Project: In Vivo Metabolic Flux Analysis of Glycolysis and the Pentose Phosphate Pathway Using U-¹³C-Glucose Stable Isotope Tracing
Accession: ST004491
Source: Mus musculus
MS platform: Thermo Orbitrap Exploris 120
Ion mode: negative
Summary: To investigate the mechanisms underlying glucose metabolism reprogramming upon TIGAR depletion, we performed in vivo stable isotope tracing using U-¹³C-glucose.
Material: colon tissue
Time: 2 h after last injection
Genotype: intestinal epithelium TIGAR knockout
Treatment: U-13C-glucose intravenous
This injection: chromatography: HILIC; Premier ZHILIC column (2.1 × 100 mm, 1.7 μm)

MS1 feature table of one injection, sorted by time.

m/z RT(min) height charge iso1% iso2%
194.906 0.06 1.2e6 - - -
99.926 0.06 3.7e5 - - -
168.989 0.06 1.2e6 - - -
114.934 0.07 8.2e5 - - -
135.895 0.07 3.4e5 - - -
160.936 0.07 5.9e5 - - -
157.123 0.08 3.0e5 - - -
157.123 0.11 2.8e5 - - -
168.989 0.12 1.2e6 - - -
135.895 0.12 3.0e5 - - -
160.936 0.14 5.4e5 - - -
160.936 0.15 5.8e5 - - -
168.989 0.19 1.2e6 - - -
160.936 0.19 5.9e5 - - -
114.949 0.22 3.4e5 - - -
99.926 0.23 3.3e5 - - -
194.906 0.26 1.2e6 - - -
160.936 0.26 6.0e5 - - -
191.984 0.27 3.4e5 - - -
99.926 0.28 3.6e5 - - -
161.914 0.32 5.1e5 - - -
160.935 0.32 9.5e5 - - -
117.929 0.33 2.0e6 - - -
915.599 0.33 7.5e5 1 66 19
773.588 0.33 3.5e5 1 54 -
194.906 0.33 1.5e6 - - -
655.422 0.33 9.1e5 1 39 -
703.552 0.33 4.9e5 1 50 -
675.520 0.33 4.4e5 1 39 -
723.178 0.33 4.3e5 1 28 -
299.776 0.33 2.9e5 - - -
407.295 0.34 1.4e6 1 32 -
661.439 0.34 1.1e6 1 46 11
659.166 0.34 6.3e5 - - -
199.851 0.34 6.3e5 - - -
585.329 0.34 5.3e5 - - -
409.311 0.34 5.2e5 1 35 -
157.123 0.34 3.9e5 - - -
191.984 0.34 3.7e5 - - -
787.191 0.34 3.3e5 1 34 -
555.286 0.34 2.5e5 - - -
611.148 0.34 2.4e5 - - -
851.203 0.34 2.4e5 - - -
443.247 0.34 2.2e6 1 26 8
595.154 0.34 6.7e5 1 22 -
165.041 0.34 6.2e5 - - -
565.229 0.34 4.7e5 - - -
201.025 0.34 3.9e5 - - -
531.141 0.34 3.5e5 - - -
280.048 0.34 3.3e5 - - -
293.176 0.34 3.2e5 - - -
149.010 0.34 3.2e5 - - -
285.222 0.34 2.8e5 - - -
571.213 0.34 2.4e5 - - -
463.289 0.34 2.2e6 1 32 -
117.929 0.34 2.0e6 - - -
415.306 0.34 2.0e6 1 26 -
301.166 0.34 1.5e6 - - -
413.291 0.34 1.5e6 1 23 -
434.266 0.34 1.3e6 - - -
848.534 0.34 1.3e6 1 40 -
941.427 0.34 1.3e6 1 57 -
461.291 0.34 1.1e6 1 36 -
943.443 0.34 1.1e6 1 71 -
91.022 0.34 8.8e5 - - -
349.023 0.34 5.8e5 - - -
321.028 0.34 5.5e5 - - -
723.594 0.34 5.0e5 1 61 -
534.263 0.34 5.0e5 - - -
463.306 0.34 4.7e5 - - -
99.926 0.34 4.7e5 - - -
413.197 0.34 3.8e5 - - -
389.291 0.34 3.7e5 - - -
313.079 0.34 3.6e5 - - -
96.168 0.34 3.5e5 - - -
479.211 0.34 3.5e5 - - -
513.322 0.34 3.5e5 - - -
441.322 0.34 3.2e5 - - -
249.150 0.34 2.9e5 - - -
204.124 0.34 2.8e5 - - -
371.066 0.34 2.7e5 - - -
417.322 0.34 2.5e5 - - -
917.428 0.35 1.7e6 1 53 -
233.155 0.35 1.3e6 - - -
114.934 0.35 1.1e6 - - -
919.444 0.35 1.0e6 1 60 -
277.166 0.35 9.8e5 - - -
365.342 0.35 7.4e5 - - -
135.895 0.35 6.9e5 - - -
479.284 0.35 6.1e5 - - -
893.427 0.35 6.0e5 1 49 -
198.031 0.35 5.8e5 - - -
846.537 0.35 4.7e5 - - -
895.444 0.35 4.7e5 - - -
477.195 0.35 4.5e5 - - -
822.538 0.35 3.4e5 - - -
219.175 0.35 2.8e5 - - -
478.198 0.35 2.5e5 - - -
136.892 0.35 1.9e6 - - -
337.311 0.35 1.7e6 1 27 -
250.145 0.35 1.5e6 - - -
361.311 0.35 9.7e5 - - -
363.327 0.35 6.0e5 - - -
335.296 0.36 2.6e6 - - -
232.036 0.36 2.3e6 - - -
293.179 0.36 2.2e6 - - -
868.521 0.36 2.1e6 1 59 -
656.501 0.36 1.3e6 - - -
311.295 0.36 1.3e6 - - -
319.264 0.36 1.1e6 - - -
180.032 0.36 1.1e6 - - -
297.047 0.36 1.0e6 - - -
387.252 0.36 9.0e5 - - -
680.501 0.36 8.5e5 1 57 -
706.517 0.36 6.7e5 - - -
481.299 0.36 5.8e5 - - -
475.262 0.36 4.9e5 - - -
409.236 0.36 3.8e5 - - -
793.503 0.36 1.8e6 1 73 -
769.502 0.36 1.3e6 - - -
795.518 0.36 1.2e6 - - -
159.939 0.36 8.0e5 - - -
211.134 0.36 6.5e5 - - -
702.485 0.36 6.4e5 - - -
317.248 0.36 6.1e5 - - -
791.487 0.36 5.9e5 - - -
868.607 0.37 1.5e6 - - -
771.518 0.37 9.2e5 - - -
70.312 0.37 7.0e5 - - -
678.485 0.37 6.8e5 - - -
797.533 0.37 6.6e5 - - -
695.452 0.37 6.1e5 - - -
337.205 0.37 5.1e5 - - -
815.487 0.37 4.3e5 - - -
224.028 0.37 1.6e6 - - -
191.181 0.37 1.6e6 - - -
76.312 0.37 8.1e5 - - -
267.114 0.37 6.7e5 - - -
81.809 0.37 4.6e5 - - -
850.596 0.37 4.6e5 - - -
431.189 0.38 1.7e6 - - -
229.196 0.38 1.6e6 - - -
864.575 0.38 1.4e6 1 71 -
773.533 0.38 1.3e6 - - -
297.280 0.38 8.8e5 - - -
824.581 0.38 8.8e5 1 78 -
114.949 0.38 7.0e5 - - -
770.506 0.38 6.3e5 - - -
866.591 0.38 2.0e6 1 38 -
381.174 0.38 2.0e6 - - -
429.174 0.38 1.3e6 - - -
203.074 0.38 9.7e5 - - -
844.605 0.38 9.6e5 - - -
606.739 0.38 7.3e5 - - -
403.158 0.38 2.4e6 - - -
249.150 0.38 1.9e6 - - -
772.526 0.38 1.2e6 - - -
838.560 0.38 1.1e6 1 46 -
205.196 0.38 9.4e5 - - -
70.312 0.38 8.8e5 - - -
309.174 0.38 7.9e5 - - -
73.029 0.38 5.9e5 - - -
631.471 0.38 5.5e5 - - -
842.592 0.39 2.5e6 - - -
433.272 0.39 1.4e6 - - -
869.610 0.39 1.0e6 - - -
745.502 0.39 9.2e5 - - -
766.539 0.39 7.4e5 - - -
385.236 0.39 7.4e5 - - -
606.748 0.39 7.3e5 - - -
341.270 0.39 7.2e5 - - -
269.664 0.39 5.0e5 - - -
746.513 0.39 2.4e6 - - -
184.984 0.39 1.6e6 - - -
293.249 0.39 1.4e6 - - -
291.233 0.39 1.3e6 - - -
434.237 0.39 9.9e5 - - -
410.237 0.39 8.2e5 - - -
819.595 0.39 8.0e5 - - -
75.809 0.39 7.9e5 - - -
359.237 0.39 6.9e5 - - -
788.523 0.39 4.1e5 - - -
390.268 0.40 2.3e6 - - -
388.253 0.40 2.2e6 - - -
165.041 0.40 1.9e6 - - -
814.560 0.40 1.9e6 - - -
519.320 0.40 1.3e6 - - -
299.202 0.40 9.5e5 - - -
386.237 0.40 8.9e5 - - -
556.268 0.40 8.8e5 - - -
363.252 0.40 7.8e5 - - -
501.310 0.40 6.3e5 - - -
299.026 0.40 2.2e6 - - -
817.579 0.40 1.9e6 - - -
451.283 0.40 1.4e6 - - -
302.221 0.40 1.4e6 - - -
379.158 0.40 1.2e6 - - -
298.247 0.40 9.0e5 - - -
345.244 0.40 8.5e5 - - -
270.252 0.40 7.4e5 - - -
149.010 0.40 7.2e5 - - -
308.259 0.40 6.7e5 - - -
822.438 0.40 6.7e5 - - -
738.508 0.40 6.0e5 - - -
557.457 0.40 4.7e5 - - -
99.926 0.40 4.7e5 - - -
362.237 0.41 2.3e6 1 27 -
762.508 0.41 9.9e5 - - -
535.213 0.41 6.6e5 - - -
323.259 0.41 6.2e5 - - -
537.229 0.41 4.7e5 - - -
892.605 0.41 4.6e5 - - -
442.206 0.41 3.7e5 - - -
321.244 0.41 2.4e6 - - -
249.186 0.41 2.0e6 - - -
268.236 0.41 1.4e6 - - -
347.259 0.41 1.1e6 - - -
723.516 0.41 1.1e6 - - -
788.544 0.41 8.8e5 - - -
275.202 0.41 7.9e5 - - -
432.193 0.41 5.1e5 - - -
437.304 0.42 1.7e6 1 29 -
423.252 0.42 1.5e6 - - -
144.045 0.42 1.3e6 - - -
436.291 0.42 9.1e5 - - -
762.529 0.42 5.4e5 - - -
234.984 0.42 5.4e5 - - -
845.610 0.42 3.1e5 - - -
343.228 0.42 9.4e5 - - -
239.202 0.42 9.3e5 - - -
815.564 0.42 7.7e5 - - -
812.544 0.42 6.8e5 - - -
224.174 0.43 1.2e6 - - -
213.186 0.43 1.2e6 - - -
195.139 0.43 7.3e5 - - -
491.289 0.43 6.6e5 - - -
317.212 0.43 5.9e5 - - -
379.226 0.43 5.4e5 - - -
337.237 0.43 5.1e5 - - -
401.210 0.43 4.6e5 - - -
523.177 0.43 3.8e5 - - -
826.597 0.43 3.4e5 - - -
168.989 0.43 2.0e6 - - -
843.595 0.43 1.4e6 - - -
507.182 0.43 9.9e5 1 40 -
300.263 0.43 6.9e5 - - -
824.581 0.43 6.4e5 1 44 -
160.936 0.43 6.2e5 - - -
255.197 0.43 5.4e5 - - -
322.247 0.43 5.0e5 - - -
307.228 0.43 4.7e5 - - -
151.040 0.43 3.8e5 - - -
465.304 0.43 3.7e5 - - -
178.051 0.43 3.5e5 - - -
790.560 0.43 1.7e6 1 59 18
818.591 0.43 1.6e6 - - -
509.198 0.43 1.4e6 - - -
508.305 0.43 6.3e5 - - -
337.311 0.43 3.8e5 - - -
121.030 0.44 1.9e6 - - -
138.020 0.44 1.1e6 - - -
257.212 0.44 4.1e5 - - -
94.005 0.44 3.5e5 - - -
353.210 0.44 2.5e5 - - -
630.341 0.44 1.2e6 1 41 -
293.212 0.44 1.1e6 1 26 -
235.170 0.44 3.6e5 - - -
582.341 0.44 3.4e5 - - -
403.225 0.44 2.9e5 - - -
269.131 0.45 1.6e6 - - -
249.153 0.45 1.5e6 - - -
285.244 0.45 1.1e6 - - -
197.155 0.45 9.3e5 - - -
270.216 0.45 7.0e5 - - -
608.357 0.45 3.5e5 - - -
208.119 0.45 2.7e5 - - -
283.228 0.45 4.9e5 - - -
84.991 0.45 2.6e5 - - -
761.581 0.46 1.2e6 1 41 -
281.212 0.46 9.0e5 - - -
453.301 0.46 4.4e5 - - -
839.563 0.46 3.8e5 - - -
255.226 0.46 3.4e5 - - -
233.155 0.46 2.5e5 - - -
214.099 0.46 1.3e6 1 17 -
185.155 0.46 1.2e6 - - -
187.088 0.46 1.1e6 - - -
455.317 0.46 1.0e6 - - -
556.305 0.46 6.5e5 1 31 -
311.223 0.46 6.2e5 1 17 -
456.320 0.46 5.0e5 - - -
277.144 0.46 4.5e5 - - -
229.181 0.46 3.4e5 - - -
759.566 0.46 3.0e5 - - -
457.211 0.46 2.7e5 - - -
248.133 0.47 1.1e6 - - -
267.197 0.47 8.1e5 - - -
243.197 0.47 7.5e5 1 20 -
183.005 0.47 4.8e5 - - -
275.144 0.47 4.4e5 - - -
335.223 0.47 3.1e5 - - -
161.914 0.47 2.7e5 - - -
596.357 0.47 2.7e5 - - -
239.067 0.47 2.7e5 - - -
235.137 0.47 3.7e5 - - -
194.906 0.47 3.3e5 - - -
194.082 0.47 2.4e5 - - -
93.009 0.47 6.8e5 - - -
375.291 0.47 4.5e5 - - -
530.289 0.48 7.2e5 1 31 -
554.289 0.48 4.6e5 1 37 -
201.024 0.48 4.1e5 - - -
245.012 0.48 2.6e5 - - -
241.181 0.48 2.5e6 1 14 -
135.045 0.48 6.2e5 - - -
230.997 0.48 3.7e5 - - -
610.410 0.48 3.1e5 - - -
532.304 0.48 2.7e5 - - -
225.008 0.49 1.5e6 - - -
117.929 0.49 1.4e6 - - -
183.139 0.49 4.7e5 - - -
153.067 0.49 4.1e5 - - -
272.096 0.49 3.7e5 - - -
265.181 0.49 3.2e5 - - -
530.278 0.49 2.7e5 - - -
236.105 0.49 1.8e6 1 13 -
221.155 0.49 9.0e5 - - -
313.238 0.49 6.6e5 - - -
315.254 0.49 5.4e5 - - -
227.165 0.49 4.3e5 - - -
309.170 0.49 3.8e5 - - -
239.165 0.50 2.3e6 1 17 -
506.289 0.50 2.0e6 1 26 -
609.397 0.50 5.4e5 - - -
606.214 0.50 4.6e5 - - -
165.979 0.50 3.6e5 - - -
584.358 0.50 3.3e5 - - -
552.273 0.50 1.8e6 - - -
70.030 0.50 9.7e5 - - -
811.533 0.50 4.5e5 - - -
636.425 0.50 3.6e5 - - -
564.367 0.50 2.8e5 - - -
559.305 0.50 2.8e5 - - -
655.198 0.50 2.5e5 - - -
628.198 0.51 1.5e6 1 39 -
640.292 0.51 6.7e5 1 42 -
652.198 0.51 4.6e5 1 42 -
596.393 0.51 4.1e5 - - -
169.123 0.51 3.9e5 - - -
605.366 0.51 3.5e5 - - -
558.292 0.51 3.2e5 - - -
526.258 0.51 2.7e5 - - -
594.377 0.51 2.5e5 - - -
608.394 0.51 1.6e6 - - -
136.892 0.51 1.6e6 - - -
538.351 0.51 1.3e6 1 27 -
606.378 0.51 1.2e6 1 29 -
300.102 0.51 1.1e6 1 14 -
834.529 0.51 9.3e5 - - -
457.332 0.51 5.0e5 1 34 -
395.124 0.51 4.6e5 - - -
167.020 0.51 4.4e5 - - -
368.105 0.51 4.4e5 - - -
149.010 0.51 3.6e5 - - -
201.150 0.51 2.6e5 - - -
414.213 0.52 8.3e5 1 26 -
883.534 0.52 8.2e5 1 57 -
473.327 0.52 6.7e5 - - -
603.350 0.52 6.4e5 - - -
269.139 0.52 6.2e5 - - -
480.273 0.52 5.8e5 1 31 -
553.276 0.52 5.7e5 - - -
237.150 0.52 2.8e5 - - -
630.377 0.52 2.7e5 - - -
565.362 0.52 1.5e6 - - -
835.533 0.52 9.7e5 - - -
557.289 0.52 8.9e5 - - -
810.529 0.52 8.6e5 - - -
352.221 0.52 6.0e5 - - -
861.550 0.52 4.2e5 - - -
789.548 0.52 3.6e5 - - -
857.518 0.52 1.7e6 1 46 -
220.101 0.52 1.1e6 - - -
859.534 0.52 1.1e6 1 61 -
604.363 0.52 1.1e6 - - -
215.165 0.52 1.1e6 1 15 -
626.346 0.52 4.3e5 - - -
638.277 0.52 2.8e5 - - -
136.892 0.53 1.3e6 - - -
530.302 0.53 3.5e5 1 48 -
888.569 0.53 3.5e5 1 41 -
213.150 0.54 2.0e6 1 13 -
511.304 0.54 1.1e6 1 32 -
533.289 0.54 9.8e5 1 28 -
583.198 0.54 9.7e5 1 38 16
833.518 0.54 7.2e5 - - -
556.326 0.54 5.9e5 - - -
253.047 0.54 5.0e5 - - -
489.293 0.54 3.7e5 - - -
836.540 0.54 3.7e5 - - -
